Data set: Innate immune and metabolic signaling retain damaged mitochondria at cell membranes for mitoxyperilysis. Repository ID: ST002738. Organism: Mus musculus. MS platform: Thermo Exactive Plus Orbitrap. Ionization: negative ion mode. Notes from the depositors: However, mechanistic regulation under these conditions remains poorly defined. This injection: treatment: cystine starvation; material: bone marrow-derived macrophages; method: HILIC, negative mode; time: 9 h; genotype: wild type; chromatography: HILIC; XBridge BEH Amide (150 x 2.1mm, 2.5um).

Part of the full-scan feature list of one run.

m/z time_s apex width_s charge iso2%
541.171 724 3.9e5 24 - -
282.033 724 3.4e5 12 - -
72.554 724 2.7e5 14 - -
350.151 724 2.4e5 12 - -
150.887 724 2.2e5 26 - -
152.035 724 2.2e5 24 - -
110.025 724 1.9e5 16 - -
91.633 724 1.7e5 26 - -
286.925 724 1.4e5 9 - -
250.948 724 1.4e5 12 - -
215.010 724 1.2e5 51 - -
288.922 724 1.1e5 9 - -
518.144 724 9.8e4 12 - -
72.818 724 7.7e4 9 - -
67.542 724 3.9e4 9 - -
122.025 724 3.5e4 17 - -
401.134 726 2.7e5 9 - -
339.050 726 2.1e5 12 - -
244.059 726 2.0e5 26 - -
327.108 726 1.7e5 24 - -
282.058 726 1.3e5 14 - -
78.667 726 1.3e5 9 - -
167.837 726 1.3e5 16 - -
153.031 726 1.0e5 26 - -
72.788 726 4.8e4 12 - -
290.919 726 4.7e4 19 - -
75.643 726 4.1e4 12 - -
241.217 726 3.2e4 17 - -
112.052 728 3.1e5 12 - -
172.062 728 2.2e5 19 - -
91.633 728 1.9e5 24 - -
185.022 728 1.4e5 28 - -
277.007 728 1.3e5 16 - -
252.087 728 1.2e5 14 - -
222.968 728 1.1e5 26 - -
277.086 728 9.5e4 21 - -
392.232 728 8.6e4 14 - -
329.153 728 8.1e4 14 - -
270.798 728 7.9e4 26 - -
294.179 728 4.2e4 19 - -
203.093 728 3.1e4 40 - -
341.197 731 3.0e5 202 - -
540.175 731 1.4e5 21 - -
215.092 731 7.8e4 21 - -
270.057 731 6.7e4 43 - -
313.132 733 4.3e5 19 1 35
415.150 733 3.6e5 12 - -
302.122 733 2.8e5 21 - -
75.270 733 1.6e5 14 - -
194.046 733 1.4e5 16 - -
304.120 733 1.1e5 12 - -
205.073 733 9.3e4 19 - -
185.118 733 9.0e4 14 - -
224.067 733 6.5e4 12 - -
75.023 733 4.4e4 12 - -
324.085 736 8.8e5 26 1 33
302.012 736 2.4e5 17 - -
99.009 736 2.0e5 43 - -
380.043 736 1.9e5 24 - -
145.051 736 1.5e5 28 - -
301.930 736 1.1e5 17 - -
302.143 736 9.2e4 21 - -
312.094 736 8.9e4 19 - -
343.089 736 8.6e4 28 - -
309.100 736 6.8e4 26 - -
373.102 736 4.8e4 46 - -
201.077 736 4.5e4 31 - -
271.191 736 4.2e4 17 - -
364.107 738 8.8e5 14 - -
259.130 738 7.7e5 14 1 -
306.067 738 7.2e5 21 1 -
329.085 738 3.6e5 24 - -
283.052 738 3.3e5 24 - -
135.044 738 3.1e5 21 - -
363.110 738 2.3e5 14 - -
166.984 738 2.0e5 57 - -
267.086 738 1.3e5 17 - -
229.048 738 9.9e4 17 - -
229.119 738 9.9e4 19 - -
75.393 738 4.3e4 14 - -
242.044 738 3.5e4 24 - -
281.054 740 1.0e6 24 - -
94.981 740 1.0e6 24 - -
204.070 740 6.4e5 26 - -
112.052 740 5.5e5 12 - -
234.080 740 4.2e5 31 - -
238.049 740 3.8e5 22 1 65
362.078 740 3.3e5 21 - -
220.971 740 2.4e5 29 - -
298.990 740 2.0e5 24 - -
371.105 740 1.8e5 114 - -
297.068 740 1.7e5 12 - -
302.124 740 1.6e5 19 - -
162.023 740 1.3e5 12 - -
398.077 740 1.3e5 12 - -
203.050 740 1.3e5 19 - -
148.028 740 1.3e5 10 - -
301.926 740 1.2e5 10 - -
199.038 740 1.1e5 10 - -
147.066 740 1.1e5 12 - -
271.041 740 1.1e5 12 - -
201.113 740 1.0e5 17 - -
167.837 740 9.8e4 17 - -
210.932 740 8.5e4 12 - -
170.024 740 7.9e4 17 - -
245.078 740 5.4e4 26 - -
279.004 740 3.9e4 19 - -
240.064 740 3.9e4 24 - -
167.035 740 3.3e4 63 - -
175.001 740 3.3e4 19 - -
229.108 740 3.2e4 12 - -
221.012 743 6.5e5 24 - -
344.183 743 1.2e5 10 - -
193.100 743 8.6e4 56 - -
63.746 743 6.7e4 10 - -
108.902 743 5.5e4 61 - -
110.976 743 5.3e4 36 - -
268.801 743 5.3e4 87 - -
96.970 743 5.1e4 19 - -
146.046 743 4.7e4 22 - -
277.007 743 4.7e4 12 - -
176.002 743 4.7e4 40 - -
204.034 743 4.4e4 15 - -
71.050 743 3.5e4 17 - -
287.055 745 2.9e5 24 1 29
219.068 745 1.8e5 22 - -
186.046 745 1.3e5 22 - -
222.077 745 7.0e4 15 - -
217.035 745 4.2e4 22 - -
148.040 745 4.2e4 75 - -
546.283 745 3.4e4 12 - -
570.285 745 3.1e4 17 - -
187.042 748 6.6e5 19 1 -
162.042 748 3.5e5 34 - -
161.046 748 3.9e4 82 - -
115.021 748 3.6e4 19 - -
218.072 748 3.5e4 15 - -
368.258 748 3.3e4 10 - -
836.549 748 3.2e4 56 - -
522.283 750 3.8e5 20 1 -
293.114 750 1.4e5 34 1 -
304.946 750 7.0e4 61 - -
207.014 750 3.1e4 24 - -
449.204 752 2.4e5 12 1 -
251.005 752 3.8e4 51 - -
270.975 752 3.7e4 29 - -
316.121 752 3.4e4 24 - -
61.018 755 5.5e5 70 - -
241.119 755 1.1e5 15 - -
623.323 755 8.8e4 10 - -
520.267 755 6.2e4 15 - -
215.104 755 5.6e4 50 - -
485.180 755 4.9e4 12 - -
172.040 755 4.0e4 17 - -
159.024 755 3.6e4 29 - -
192.998 755 3.3e4 19 - -
145.062 755 3.1e4 54 - -
643.290 757 1.4e5 15 1 -
258.055 757 1.2e5 27 1 -
645.306 757 9.6e4 15 - -
291.102 757 9.4e4 32 - -
137.036 757 9.2e4 24 - -
376.224 757 4.4e4 17 - -
164.058 757 4.1e4 12 - -
152.023 760 3.4e5 20 - -
350.151 760 1.3e5 12 - -
416.128 760 8.8e4 15 - -
198.954 760 8.3e4 49 - -
187.003 760 6.2e4 17 - -
108.020 760 6.0e4 20 - -
71.013 760 5.1e4 27 - -
86.025 760 3.4e4 12 - -
494.252 762 8.3e4 17 - -
111.009 762 3.5e4 54 - -
146.082 765 4.1e5 32 - -
88.040 765 2.2e5 32 - -
401.135 765 2.0e5 12 1 23
279.102 765 1.6e5 22 - -
496.268 765 1.4e5 12 1 -
219.101 765 1.1e5 15 - -
392.165 765 6.0e4 34 1 -
252.087 765 5.5e4 17 - -
322.077 765 5.2e4 29 - -
71.050 765 4.2e4 15 - -
193.013 767 7.8e5 22 1 25
158.034 767 1.8e5 22 - -
595.289 767 1.8e5 12 1 -
201.054 767 1.3e5 32 1 -
194.046 767 9.3e4 15 - -
281.248 767 3.7e4 49 - -
258.921 767 3.1e4 44 - -
114.031 769 7.1e5 22 1 -
97.004 769 5.5e5 22 - -
166.837 769 2.7e5 37 - -
140.010 769 1.2e5 22 - -
425.139 769 1.0e5 15 - -
413.105 769 8.3e4 22 - -
389.162 769 7.0e4 12 - -
296.100 769 6.0e4 24 1 -
332.077 769 5.3e4 29 - -
275.103 769 4.2e4 12 - -
342.240 769 3.9e4 47 - -
289.104 769 3.6e4 17 - -
585.341 772 5.8e5 10 1 -
465.181 772 1.1e5 12 - -
501.158 772 6.8e4 12 - -
316.167 774 6.1e5 15 1 -
352.143 774 9.0e4 15 - -
585.305 774 8.5e4 12 - -
431.197 774 6.2e4 12 - -
467.174 774 3.6e4 10 - -
259.130 777 9.3e5 15 1 -
583.326 777 4.3e5 10 1 -
290.088 777 1.3e5 15 - -
569.274 777 1.3e5 10 - -
340.224 777 1.0e5 34 - -
229.119 777 5.2e4 15 - -
351.102 777 3.9e4 15 - -
295.107 777 3.5e4 12 - -
262.060 779 4.1e5 29 - -
139.985 782 5.5e5 12 - -
571.290 782 5.2e5 10 1 -
411.108 782 2.8e5 12 1 -
344.183 782 1.5e5 12 - -
241.119 782 1.4e5 17 1 -
264.057 782 1.3e5 27 - -
669.488 782 7.8e4 7 - -
313.132 782 6.1e4 20 - -
224.060 782 5.3e4 17 - -
671.485 782 4.1e4 7 - -
682.312 782 4.0e4 15 - -
557.310 784 2.5e5 10 - -
229.048 784 1.1e5 29 - -
300.156 784 9.6e4 15 1 -
263.023 784 8.6e4 25 - -
451.165 784 8.2e4 17 1 -
148.991 784 5.5e4 59 - -
487.223 784 4.5e4 7 - -
133.051 784 3.4e4 12 - -
263.140 787 8.8e5 31 - -
136.863 787 8.6e5 54 - -
226.968 787 1.4e5 59 - -
526.165 787 1.1e5 17 1 -
553.335 789 3.2e4 15 - -
130.051 792 8.0e5 22 1 -
499.307 792 1.9e5 10 - -
417.181 792 1.0e5 17 - -
293.114 794 7.0e5 12 1 65
137.987 794 5.1e5 46 - -
267.023 794 1.0e5 10 - -
267.195 794 6.3e4 10 - -
267.130 794 5.9e4 19 - -
305.081 794 5.5e4 39 - -
365.091 794 5.3e4 33 - -
231.045 794 4.7e4 27 - -
134.074 794 4.4e4 7 - -
280.151 794 4.3e4 17 - -
331.088 794 3.9e4 22 - -
108.020 796 2.0e5 24 - -
279.102 796 1.8e5 19 - -
330.167 796 1.3e5 12 - -
363.061 796 1.3e5 17 - -
267.123 796 1.3e5 12 - -
330.069 796 1.1e5 29 - -
281.145 796 1.0e5 29 - -
535.154 796 8.7e4 26 - -
92.025 796 7.6e4 10 - -
62.861 796 6.9e4 10 - -
113.024 796 5.7e4 24 - -
163.026 796 5.5e4 10 - -
141.980 796 5.5e4 17 - -
267.026 799 1.8e5 24 - -
571.131 799 1.3e5 10 - -
299.116 799 9.1e4 29 - -
208.062 799 8.4e4 17 - -
174.077 799 7.8e4 21 - -
266.066 799 6.3e4 19 - -
192.052 799 6.0e4 10 - -
139.985 801 4.4e5 21 - -
366.159 801 2.8e5 21 1 -
283.068 801 2.0e5 22 - -
165.837 801 1.7e5 34 - -
215.033 801 1.4e5 31 - -
192.034 801 9.2e4 29 - -
211.061 801 7.5e4 135 - -
233.060 801 4.3e4 12 - -
178.064 801 4.2e4 10 - -
694.669 801 3.7e4 26 - -
264.144 804 1.2e5 29 - -
267.009 804 5.9e4 29 - -
267.126 804 5.4e4 26 - -
258.056 804 5.1e4 17 - -
266.958 806 1.1e5 31 - -
482.255 806 8.2e4 10 - -
127.897 806 6.5e4 14 - -
266.988 806 3.8e4 24 - -
557.331 808 8.6e5 12 1 -
279.148 808 3.5e5 24 - -
267.117 808 1.1e5 31 - -
197.973 808 9.9e4 26 - -
216.088 808 9.7e4 21 - -
91.633 808 9.4e4 21 - -
267.136 808 6.9e4 26 - -
840.008 808 5.1e4 12 - -
696.666 808 4.4e4 9 - -
217.030 808 4.4e4 29 - -
266.950 808 4.2e4 17 - -
291.102 811 4.2e5 12 - -
262.093 811 3.1e5 12 - -
244.083 811 3.0e5 12 - -
749.936 811 2.4e5 14 2 -
314.209 811 2.3e5 12 - -
195.976 811 1.4e5 43 - -
267.190 811 1.1e5 24 - -
193.979 811 1.0e5 36 - -
144.970 811 9.4e4 21 - -
735.918 811 8.9e4 10 2 -
136.028 811 8.4e4 29 - -
92.025 811 5.7e4 14 - -
134.884 811 4.7e4 12 - -
147.031 811 4.1e4 14 - -
329.482 811 4.1e4 26 - -
736.926 813 2.3e5 19 2 -
155.911 813 6.7e4 12 - -
88.040 813 6.3e4 14 - -
266.997 813 3.6e4 21 - -
267.012 813 3.3e4 31 - -
304.047 815 6.4e5 31 - -
130.051 815 2.7e5 17 - -
224.060 815 1.4e5 12 - -
189.034 815 8.7e4 24 - -
344.219 815 6.0e4 14 - -
279.102 818 3.5e5 10 - -
270.081 818 2.8e5 31 - -
306.044 818 2.3e5 31 - -
134.023 818 2.1e5 10 - -
330.167 818 1.7e5 12 - -
290.088 818 1.5e5 12 - -
177.041 818 1.2e5 31 - -
71.054 818 1.2e5 31 - -
334.123 818 1.2e5 17 - -
91.633 818 1.1e5 12 - -
62.861 818 9.3e4 12 - -
708.895 818 8.2e4 14 1 -
66.895 818 7.3e4 31 - -
838.010 818 6.9e4 17 - -
676.892 818 6.5e4 12 - -
71.280 818 4.5e4 12 - -
166.836 820 9.0e5 31 - -
192.053 820 1.1e5 14 - -
267.200 820 3.5e4 26 - -
706.902 820 3.4e4 14 - -
486.256 823 8.7e4 12 - -
397.246 823 8.4e4 19 - -
328.224 823 5.4e4 14 - -
171.831 823 3.1e4 29 - -
125.900 825 1.5e5 48 - -
169.834 825 5.8e4 14 - -
173.004 825 4.9e4 14 - -
241.030 825 3.1e4 17 - -
363.112 827 5.1e5 14 1 29
123.902 827 3.0e5 26 - -
198.090 827 2.9e5 10 - -
466.211 827 2.3e5 10 1 27
447.192 827 1.5e5 10 - -
155.911 827 1.3e5 12 - -
157.908 827 1.0e5 12 - -
125.899 827 1.0e5 29 - -
167.837 827 5.2e4 17 - -
166.018 827 4.9e4 17 - -
255.822 827 4.8e4 10 - -
320.129 827 4.2e4 12 - -
258.055 827 3.9e4 10 - -
171.832 827 3.3e4 34 - -
223.798 827 3.3e4 19 - -
72.943 830 6.2e5 57 - -
302.066 830 5.4e5 22 1 29
302.151 830 3.1e5 10 1 -
183.016 830 2.1e5 15 - -
150.042 830 1.9e5 17 - -
128.999 830 9.8e4 10 - -
529.200 830 6.1e4 15 - -
493.223 830 4.9e4 7 - -
257.819 830 3.5e4 19 - -
338.127 830 3.4e4 7 - -
193.100 830 3.1e4 24 - -
266.089 832 7.9e5 15 - -
70.946 832 6.8e5 43 - -
402.123 832 1.6e5 10 - -
366.146 832 1.3e5 10 1 -
404.119 832 4.7e4 10 - -
134.884 835 1.1e5 17 - -
176.981 835 3.8e4 31 - -
87.972 837 2.5e5 22 - -
330.203 837 9.6e4 12 - -
127.873 837 4.6e4 22 - -
263.140 840 9.5e5 12 1 -
334.177 840 7.7e4 34 1 -
850.961 840 5.9e4 17 2 -
370.154 840 5.8e4 20 - -
